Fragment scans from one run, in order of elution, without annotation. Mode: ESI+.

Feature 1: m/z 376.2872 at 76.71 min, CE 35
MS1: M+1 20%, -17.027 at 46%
108.924 <129> / 111.135 <203> / 112.901 <89> / 123.038 <162> / 153.176 <201> / 193.095 <197> / 214.870 <107> / 241.166 <373> / 245.975 <117> / 249.169 <90> / 254.842 <157> / 258.160 <102> / 260.860 <99> / 274.250 <133> / 277.201 <93> / 282.199 <362> / 286.227 <148> / 287.332 <80> / 295.075 <176> / 298.993 <117> / 302.253 <134> / 309.171 <96> / 311.142 <158> / 313.226 <162> / 318.946 <105> / 319.946 <99> / 327.135 <162> / 335.392 <111> / 340.843 <999> / 345.108 <169> / 347.922 <249> / 349.017 <167> / 351.011 <146> / 358.332 <718> / 359.124 <767> / 367.189 <244>

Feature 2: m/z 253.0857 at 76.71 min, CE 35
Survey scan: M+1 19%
81.064 <49> / 95.083 <54> / 95.943 <47> / 103.904 <58> / 108.921 <123> / 123.005 <51> / 123.981 <62> / 129.149 <115> / 130.086 <115> / 135.158 <46> / 147.923 <80> / 151.002 <911> / 152.035 <999> / 154.108 <51> / 154.897 <40> / 155.993 <70> / 170.137 <103> / 172.129 <66> / 180.196 <68> / 183.053 <156> / 191.987 <62> / 198.152 <177> / 199.118 <62> / 201.205 <178> / 211.072 <83> / 212.257 <51> / 212.919 <40> / 218.167 <105> / 219.077 <63> / 225.067 <102> / 226.123 <148> / 228.088 <95> / 236.126 <670> / 237.173 <508> / 238.189 <48> / 239.117 <165>

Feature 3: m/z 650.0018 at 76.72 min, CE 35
308.181 <191> / 309.062 <193> / 339.304 <370> / 348.025 <234> / 349.189 <427> / 359.229 <380> / 361.296 <362> / 388.435 <229> / 390.879 <214> / 395.225 <359> / 403.196 <196> / 411.347 <238> / 436.449 <371> / 445.868 <324> / 459.396 <252> / 478.409 <263> / 480.176 <301> / 491.954 <298> / 537.507 <267> / 549.744 <367> / 554.698 <319> / 556.378 <158> / 561.213 <422> / 575.727 <702> / 577.262 <240> / 587.401 <327> / 589.080 <158> / 593.185 <407> / 599.794 <175> / 606.218 <167> / 613.610 <471> / 615.214 <184> / 630.588 <307> / 631.365 <999> / 632.407 <536> / 633.301 <158>

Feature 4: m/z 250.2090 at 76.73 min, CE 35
96.041 <137> / 99.985 <33> / 108.060 <45> / 110.064 <113> / 115.130 <332> / 116.003 <382> / 117.124 <132> / 117.915 <232> / 124.069 <88> / 131.033 <28> / 134.042 <42> / 134.853 <192> / 144.036 <30> / 148.841 <41> / 157.045 <28> / 160.116 <44> / 162.072 <117> / 170.082 <26> / 170.955 <34> / 173.184 <685> / 174.029 <999> / 174.899 <115> / 177.017 <71> / 179.980 <201> / 191.206 <73> / 194.037 <30> / 197.152 <42> / 204.181 <376> / 207.218 <29> / 208.139 <181> / 209.048 <105> / 210.994 <33> / 222.233 <60> / 230.222 <36> / 232.017 <574> / 234.803 <30>

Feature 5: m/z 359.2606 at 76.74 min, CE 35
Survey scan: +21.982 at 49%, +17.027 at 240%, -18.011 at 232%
135.122 <24> / 209.062 <27> / 251.180 <45> / 265.169 <45> / 270.947 <27> / 285.191 <56> / 291.321 <20> / 313.174 <95> / 323.342 <34> / 327.950 <43> / 341.243 <999>

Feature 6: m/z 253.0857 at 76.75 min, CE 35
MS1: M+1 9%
81.049 <50> / 95.111 <59> / 109.050 <43> / 111.048 <34> / 120.982 <72> / 122.894 <42> / 123.970 <55> / 128.966 <132> / 130.059 <112> / 134.985 <41> / 151.102 <905> / 151.993 <999> / 152.928 <90> / 154.958 <36> / 160.133 <34> / 169.010 <48> / 169.929 <29> / 175.845 <75> / 183.208 <55> / 184.227 <34> / 189.043 <100> / 192.021 <59> / 195.160 <37> / 196.055 <31> / 198.018 <191> / 201.234 <65> / 208.053 <58> / 212.089 <40> / 212.997 <203> / 217.123 <67> / 225.024 <39> / 226.076 <342> / 236.101 <550> / 237.097 <569> / 239.137 <156> / 240.111 <52>

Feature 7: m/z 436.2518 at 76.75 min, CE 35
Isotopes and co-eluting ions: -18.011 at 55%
155.186 <27> / 157.184 <102> / 159.175 <26> / 183.171 <35> / 187.073 <77> / 224.980 <51> / 229.263 <48> / 236.986 <27> / 254.013 <27> / 258.822 <33> / 262.107 <28> / 264.002 <136> / 268.121 <176> / 311.351 <27> / 312.746 <63> / 332.357 <71> / 333.221 <42> / 338.150 <24> / 348.178 <62> / 367.416 <45> / 374.291 <40> / 377.316 <44> / 378.210 <55> / 380.218 <72> / 387.175 <40> / 390.058 <34> / 390.915 <61> / 394.927 <36> / 400.906 <141> / 405.013 <42> / 408.162 <74> / 415.977 <33> / 417.370 <69> / 418.435 <999> / 427.207 <386> / 430.122 <89>

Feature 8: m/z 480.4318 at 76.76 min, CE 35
186.029 <54> / 213.009 <80> / 215.883 <32> / 224.065 <75> / 250.085 <97> / 255.265 <53> / 263.107 <78> / 264.099 <69> / 271.136 <90> / 283.302 <176> / 290.935 <35> / 292.354 <99> / 324.183 <120> / 337.165 <27> / 349.121 <38> / 360.055 <52> / 365.222 <27> / 368.287 <54> / 386.824 <172> / 406.247 <81> / 418.277 <41> / 421.382 <38> / 422.196 <246> / 423.426 <75> / 427.175 <58> / 431.193 <133> / 434.132 <158> / 435.107 <27> / 438.739 <121> / 444.520 <82> / 445.512 <125> / 448.315 <41> / 456.454 <77> / 462.417 <999> / 463.211 <214> / 474.966 <66>

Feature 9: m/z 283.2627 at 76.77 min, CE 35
81.004 <46> / 93.081 <27> / 94.958 <225> / 96.920 <100> / 107.031 <85> / 108.997 <253> / 110.887 <32> / 120.980 <169> / 123.026 <143> / 135.059 <201> / 137.132 <91> / 141.097 <40> / 149.126 <102> / 151.039 <35> / 154.975 <82> / 169.091 <81> / 171.032 <45> / 181.085 <33> / 183.170 <35> / 185.112 <49> / 188.107 <29> / 191.198 <46> / 192.794 <34> / 195.041 <36> / 205.203 <48> / 209.157 <92> / 212.988 <45> / 225.136 <26> / 227.228 <36> / 237.156 <116> / 239.169 <50> / 241.047 <64> / 247.295 <505> / 265.234 <999> / 267.058 <159> / 268.099 <102>

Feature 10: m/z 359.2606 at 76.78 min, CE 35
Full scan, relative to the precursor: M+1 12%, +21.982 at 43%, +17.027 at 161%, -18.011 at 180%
135.009 <23> / 136.818 <21> / 150.951 <51> / 174.943 <21> / 195.192 <22> / 199.070 <26> / 206.171 <26> / 210.113 <35> / 255.061 <22> / 265.251 <63> / 271.095 <85> / 305.102 <20> / 313.292 <52> / 323.350 <100> / 331.091 <22> / 341.194 <999> / 342.014 <37> / 349.785 <33>

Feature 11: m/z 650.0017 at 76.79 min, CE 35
226.754 <326> / 246.980 <119> / 269.010 <180> / 292.201 <95> / 329.260 <104> / 338.163 <188> / 349.204 <110> / 351.074 <148> / 407.384 <198> / 439.373 <142> / 443.407 <523> / 449.388 <174> / 461.418 <183> / 475.344 <261> / 497.022 <175> / 502.061 <282> / 518.393 <183> / 519.435 <127> / 520.517 <78> / 530.345 <110> / 533.437 <140> / 549.391 <135> / 561.208 <245> / 589.468 <305> / 590.482 <156> / 591.514 <101> / 593.473 <89> / 595.896 <86> / 603.332 <569> / 605.880 <454> / 607.066 <171> / 619.671 <113> / 626.725 <121> / 631.516 <999> / 632.430 <202> / 640.712 <204>

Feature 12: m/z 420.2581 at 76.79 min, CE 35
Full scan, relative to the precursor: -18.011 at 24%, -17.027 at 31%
139.015 <384> / 141.146 <244> / 156.995 <203> / 169.037 <228> / 170.823 <248> / 176.186 <230> / 176.969 <215> / 178.046 <189> / 179.113 <287> / 184.900 <293> / 206.142 <478> / 216.187 <186> / 222.032 <254> / 227.029 <286> / 234.015 <205> / 243.147 <494> / 248.909 <549> / 251.307 <487> / 255.309 <205> / 264.228 <418> / 276.905 <548> / 284.190 <166> / 297.120 <529> / 331.095 <377> / 343.032 <185> / 343.893 <176> / 349.231 <205> / 357.175 <999> / 358.012 <395> / 361.231 <179> / 368.128 <345> / 373.152 <244> / 374.215 <325> / 384.807 <706> / 399.979 <440> / 410.749 <248>

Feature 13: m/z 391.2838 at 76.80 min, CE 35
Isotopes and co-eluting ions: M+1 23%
121.984 <28> / 123.160 <52> / 148.977 <999> / 150.031 <496> / 156.800 <28> / 165.117 <46> / 167.139 <241> / 183.101 <44> / 243.061 <38> / 249.897 <39> / 256.283 <29> / 257.188 <22> / 258.033 <35> / 261.265 <98> / 265.215 <28> / 271.104 <37> / 278.901 <118> / 279.955 <259> / 291.075 <33> / 303.079 <29> / 304.228 <66> / 306.951 <25> / 331.172 <26> / 332.113 <57> / 339.239 <52> / 343.013 <43> / 346.026 <24> / 348.361 <40> / 349.400 <28> / 351.143 <56> / 357.337 <33> / 365.983 <79> / 368.701 <29> / 374.144 <235> / 375.173 <237> / 376.252 <31>

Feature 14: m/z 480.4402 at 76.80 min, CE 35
150.145 <148> / 168.886 <68> / 177.182 <108> / 188.853 <62> / 224.000 <41> / 237.055 <326> / 251.079 <35> / 258.224 <52> / 274.139 <68> / 300.362 <41> / 301.349 <50> / 307.336 <39> / 308.293 <46> / 321.185 <52> / 323.082 <70> / 350.378 <74> / 356.163 <35> / 365.209 <93> / 366.249 <155> / 376.423 <87> / 382.147 <41> / 388.436 <41> / 392.386 <49> / 395.447 <89> / 400.304 <74> / 406.314 <95> / 409.375 <119> / 419.482 <133> / 420.417 <41> / 421.501 <51> / 435.319 <221> / 438.972 <76> / 443.227 <163> / 448.492 <205> / 462.366 <999> / 463.361 <168>

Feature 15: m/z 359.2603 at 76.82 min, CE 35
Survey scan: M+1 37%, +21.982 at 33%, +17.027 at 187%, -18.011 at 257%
193.051 <27> / 265.229 <44> / 312.944 <30> / 315.346 <44> / 317.987 <46> / 323.219 <64> / 341.127 <999>

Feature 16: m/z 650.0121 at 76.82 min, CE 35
253.953 <121> / 292.788 <83> / 307.192 <168> / 320.371 <89> / 322.963 <215> / 331.200 <92> / 341.327 <83> / 345.365 <149> / 362.277 <175> / 363.280 <321> / 365.191 <79> / 367.092 <89> / 397.398 <176> / 401.314 <128> / 441.889 <70> / 443.381 <219> / 445.429 <102> / 492.472 <162> / 504.176 <170> / 519.766 <144> / 524.083 <124> / 532.332 <138> / 548.249 <137> / 549.253 <164> / 561.666 <189> / 573.494 <162> / 575.984 <96> / 587.398 <70> / 589.462 <709> / 591.367 <999> / 593.182 <404> / 606.171 <320> / 613.132 <193> / 614.258 <218> / 631.405 <737> / 632.479 <426>

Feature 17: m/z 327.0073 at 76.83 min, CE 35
94.927 <22> / 98.916 <22> / 129.065 <56> / 155.079 <49> / 174.989 <134> / 213.125 <57> / 214.992 <24> / 227.163 <53> / 249.079 <78> / 250.964 <653> / 267.239 <20> / 269.077 <34> / 270.253 <63> / 281.294 <26> / 291.247 <56> / 309.202 <999>

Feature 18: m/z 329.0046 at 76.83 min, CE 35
98.941 <51> / 137.099 <41> / 143.062 <21> / 172.000 <21> / 174.859 <169> / 176.983 <93> / 182.904 <36> / 213.104 <20> / 214.155 <52> / 227.215 <27> / 241.283 <24> / 251.020 <499> / 252.882 <999> / 255.280 <57> / 282.265 <27> / 292.342 <31> / 293.137 <49> / 296.958 <40> / 310.148 <618> / 311.167 <187>

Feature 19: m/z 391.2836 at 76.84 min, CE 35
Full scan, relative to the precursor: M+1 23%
113.131 <100> / 123.058 <88> / 138.926 <35> / 148.970 <999> / 150.001 <894> / 151.064 <53> / 156.045 <35> / 157.009 <101> / 166.969 <258> / 167.833 <179> / 172.077 <39> / 192.931 <35> / 220.986 <45> / 236.147 <66> / 242.992 <48> / 253.162 <48> / 257.921 <32> / 276.222 <40> / 278.714 <192> / 279.988 <587> / 302.909 <32> / 307.068 <88> / 329.124 <102> / 333.946 <37> / 341.339 <91> / 343.270 <222> / 346.088 <103> / 348.367 <65> / 349.134 <109> / 351.032 <91> / 354.038 <37> / 356.337 <103> / 357.053 <129> / 360.319 <52> / 374.275 <573> / 375.377 <156>

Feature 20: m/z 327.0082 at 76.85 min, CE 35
98.953 <33> / 110.940 <28> / 123.042 <22> / 129.058 <37> / 137.100 <22> / 141.052 <28> / 142.991 <29> / 155.148 <22> / 171.046 <23> / 174.963 <180> / 199.152 <33> / 213.111 <75> / 227.068 <65> / 249.197 <105> / 250.882 <999> / 269.180 <40> / 270.148 <72> / 281.252 <53> / 308.186 <46> / 309.209 <994>

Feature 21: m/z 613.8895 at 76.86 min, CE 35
224.014 <330> / 240.937 <208> / 253.067 <574> / 267.235 <211> / 290.864 <548> / 309.093 <252> / 313.064 <235> / 327.356 <551> / 351.244 <654> / 353.394 <630> / 367.212 <405> / 370.110 <432> / 381.297 <334> / 383.355 <204> / 409.039 <246> / 441.239 <190> / 442.375 <208> / 454.929 <213> / 455.812 <292> / 467.381 <259> / 469.221 <853> / 492.800 <344> / 499.525 <730> / 507.495 <405> / 509.903 <217> / 527.260 <224> / 540.344 <340> / 552.351 <209> / 553.069 <999> / 554.486 <623> / 568.606 <193> / 581.362 <202> / 583.313 <172> / 586.198 <259> / 595.414 <644> / 596.323 <249>

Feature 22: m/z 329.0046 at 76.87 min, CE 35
98.933 <63> / 122.920 <21> / 129.008 <20> / 174.916 <210> / 176.970 <106> / 197.214 <23> / 214.132 <27> / 250.842 <564> / 252.987 <999> / 255.100 <56> / 297.212 <39> / 310.280 <529> / 311.207 <144>

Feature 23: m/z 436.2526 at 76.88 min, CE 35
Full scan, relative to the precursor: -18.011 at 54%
137.884 <52> / 140.930 <124> / 147.164 <36> / 153.043 <45> / 156.909 <95> / 169.020 <100> / 181.022 <79> / 194.051 <78> / 214.896 <45> / 229.256 <36> / 230.953 <36> / 282.162 <36> / 291.225 <60> / 291.999 <41> / 297.997 <110> / 303.151 <36> / 338.878 <95> / 344.397 <33> / 347.341 <55> / 365.336 <72> / 373.045 <153> / 376.295 <159> / 377.421 <216> / 387.103 <90> / 390.338 <185> / 391.396 <106> / 393.054 <52> / 395.166 <78> / 398.325 <44> / 400.378 <187> / 401.403 <136> / 417.339 <102> / 418.411 <999> / 419.423 <249> / 427.125 <236> / 427.915 <61>

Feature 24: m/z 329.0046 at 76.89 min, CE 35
174.977 <166> / 176.885 <86> / 183.073 <20> / 250.315 <92> / 250.938 <451> / 252.969 <999> / 255.036 <30> / 282.259 <24> / 292.323 <20> / 293.182 <24> / 297.181 <24> / 310.117 <479> / 311.221 <187>

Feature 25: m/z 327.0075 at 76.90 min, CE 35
97.042 <22> / 98.871 <32> / 111.015 <22> / 129.023 <40> / 143.016 <24> / 169.089 <24> / 174.907 <200> / 213.139 <49> / 227.089 <67> / 239.148 <21> / 249.255 <77> / 251.002 <999> / 269.179 <24> / 270.238 <63> / 281.264 <32> / 308.341 <68> / 309.319 <830>

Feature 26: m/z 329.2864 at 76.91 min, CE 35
98.966 <33> / 174.936 <190> / 176.878 <80> / 251.024 <497> / 252.970 <999> / 255.169 <23> / 293.260 <23> / 311.180 <166>

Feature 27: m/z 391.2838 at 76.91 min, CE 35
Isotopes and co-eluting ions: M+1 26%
140.888 <44> / 148.995 <999> / 150.047 <562> / 167.031 <232> / 167.997 <91> / 169.019 <26> / 178.909 <20> / 209.064 <78> / 210.014 <20> / 225.077 <53> / 243.166 <22> / 250.828 <21> / 252.185 <46> / 261.876 <52> / 278.845 <203> / 280.126 <365> / 291.009 <20> / 303.164 <30> / 304.763 <20> / 315.046 <39> / 328.904 <77> / 330.223 <38> / 332.319 <39> / 335.373 <51> / 341.336 <70> / 342.970 <107> / 356.094 <95> / 357.066 <129> / 360.959 <41> / 364.377 <29> / 365.102 <31> / 367.838 <23> / 374.186 <309> / 374.910 <127> / 382.736 <48>

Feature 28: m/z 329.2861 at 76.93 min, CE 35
98.905 <46> / 174.942 <175> / 177.019 <104> / 250.927 <518> / 252.877 <999> / 255.217 <24> / 311.105 <162>

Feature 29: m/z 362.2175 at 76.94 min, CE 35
112.976 <68> / 127.139 <67> / 148.894 <101> / 175.215 <101> / 175.985 <78> / 179.115 <64> / 212.137 <178> / 215.010 <101> / 217.179 <61> / 223.152 <41> / 232.253 <105> / 236.214 <198> / 276.696 <162> / 280.100 <149> / 284.201 <205> / 290.325 <252> / 298.967 <97> / 300.182 <179> / 304.200 <174> / 305.004 <353> / 311.741 <81> / 313.163 <95> / 318.266 <440> / 320.361 <135> / 324.399 <363> / 331.139 <125> / 338.743 <162> / 344.044 <999> / 345.311 <88> / 347.190 <128> / 352.997 <245>

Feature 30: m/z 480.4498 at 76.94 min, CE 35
154.956 <151> / 164.068 <172> / 175.106 <114> / 208.967 <104> / 211.231 <228> / 236.040 <185> / 241.155 <113> / 247.198 <122> / 252.111 <183> / 291.320 <139> / 296.268 <118> / 359.310 <407> / 360.402 <154> / 363.992 <221> / 373.143 <212> / 376.344 <567> / 386.111 <114> / 389.377 <113> / 392.476 <189> / 398.754 <194> / 405.945 <155> / 406.774 <161> / 413.089 <116> / 414.741 <133> / 417.333 <126> / 419.012 <247> / 420.480 <135> / 421.143 <337> / 423.405 <310> / 429.135 <122> / 443.996 <248> / 444.996 <279> / 449.270 <167> / 462.389 <999> / 463.303 <761> / 473.002 <248>

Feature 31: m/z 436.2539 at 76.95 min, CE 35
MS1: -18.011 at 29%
140.914 <69> / 142.030 <54> / 144.972 <36> / 164.941 <69> / 168.091 <52> / 175.006 <44> / 209.094 <109> / 215.129 <79> / 225.196 <36> / 251.890 <56> / 264.060 <47> / 273.946 <89> / 282.245 <76> / 293.187 <74> / 296.164 <37> / 305.768 <79> / 307.383 <48> / 313.215 <106> / 317.277 <72> / 322.860 <93> / 351.331 <50> / 362.338 <36> / 369.253 <76> / 371.010 <177> / 372.862 <43> / 375.398 <95> / 377.706 <33> / 379.041 <101> / 389.278 <42> / 393.415 <56> / 400.366 <160> / 402.075 <97> / 405.229 <33> / 417.503 <93> / 418.428 <999> / 427.227 <800>

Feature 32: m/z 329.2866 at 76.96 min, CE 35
98.861 <51> / 174.954 <219> / 176.852 <94> / 250.918 <441> / 252.974 <999> / 255.120 <41> / 311.188 <157>

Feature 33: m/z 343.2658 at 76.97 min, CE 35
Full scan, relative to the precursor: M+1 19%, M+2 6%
169.955 <35> / 295.051 <20> / 308.339 <38> / 309.331 <22> / 326.245 <999> / 327.029 <95>

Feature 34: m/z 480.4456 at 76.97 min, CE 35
169.022 <138> / 235.943 <48> / 247.293 <83> / 249.148 <90> / 263.876 <44> / 275.184 <156> / 277.243 <67> / 281.084 <84> / 283.134 <48> / 306.359 <67> / 308.120 <96> / 325.194 <67> / 336.275 <134> / 349.371 <105> / 364.039 <125> / 377.193 <69> / 378.365 <180> / 387.087 <50> / 391.248 <89> / 392.243 <124> / 393.272 <315> / 400.410 <186> / 403.185 <84> / 409.057 <52> / 417.345 <48> / 419.381 <175> / 420.384 <242> / 421.461 <48> / 428.451 <161> / 429.457 <252> / 438.240 <233> / 445.209 <229> / 453.266 <132> / 462.307 <999> / 463.520 <425> / 471.675 <74>

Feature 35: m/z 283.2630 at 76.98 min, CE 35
92.970 <48> / 94.984 <184> / 107.085 <100> / 109.034 <148> / 121.077 <93> / 122.972 <122> / 124.929 <32> / 131.021 <36> / 132.936 <58> / 135.143 <113> / 137.033 <57> / 139.034 <37> / 140.942 <55> / 149.039 <241> / 151.038 <53> / 154.945 <78> / 164.995 <64> / 169.154 <41> / 173.165 <56> / 177.186 <61> / 183.057 <46> / 191.171 <26> / 194.825 <48> / 197.104 <80> / 209.263 <30> / 219.190 <40> / 225.102 <93> / 227.017 <33> / 237.297 <47> / 239.259 <31> / 241.100 <43> / 251.074 <56> / 265.179 <999> / 266.153 <33> / 267.113 <187> / 268.205 <38>

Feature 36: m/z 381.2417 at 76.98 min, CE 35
123.049 <35> / 209.064 <74> / 223.115 <20> / 265.107 <24> / 267.228 <27> / 293.363 <52> / 307.293 <42> / 308.932 <38> / 319.294 <27> / 321.108 <54> / 323.279 <53> / 335.268 <42> / 337.074 <24> / 339.303 <51> / 358.186 <23> / 363.272 <999> / 364.297 <28>

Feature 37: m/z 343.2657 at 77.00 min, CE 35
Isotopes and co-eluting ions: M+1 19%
307.326 <38> / 325.188 <999>

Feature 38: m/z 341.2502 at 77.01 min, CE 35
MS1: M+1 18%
121.047 <31> / 135.072 <33> / 147.090 <24> / 247.286 <43> / 305.287 <36> / 323.207 <999>

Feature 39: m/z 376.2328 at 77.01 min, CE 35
108.891 <57> / 113.066 <78> / 120.860 <60> / 123.071 <53> / 167.209 <59> / 169.157 <70> / 171.140 <42> / 172.988 <67> / 181.132 <92> / 186.870 <49> / 198.059 <42> / 210.948 <39> / 238.058 <36> / 243.050 <92> / 245.156 <111> / 255.295 <925> / 260.893 <53> / 267.075 <73> / 270.193 <284> / 271.024 <21> / 274.935 <46> / 296.214 <104> / 305.952 <53> / 309.011 <82> / 326.033 <39> / 331.058 <211> / 333.255 <100> / 334.357 <106> / 341.318 <255> / 344.660 <72> / 358.276 <999> / 359.175 <426>

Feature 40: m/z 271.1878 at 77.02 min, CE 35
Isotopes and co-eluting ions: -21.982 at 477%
76.941 <51> / 82.980 <21> / 94.981 <24> / 96.962 <35> / 142.826 <84> / 147.100 <48> / 154.917 <37> / 157.129 <30> / 165.011 <32> / 171.175 <36> / 175.173 <29> / 182.970 <47> / 193.232 <47> / 197.180 <35> / 215.246 <26> / 225.226 <59> / 226.891 <43> / 229.200 <39> / 253.245 <999>

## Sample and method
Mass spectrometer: LTQ-FT (Thermo Fisher Scientific)
This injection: blank injection
Project: LC-MS analysis of parsley
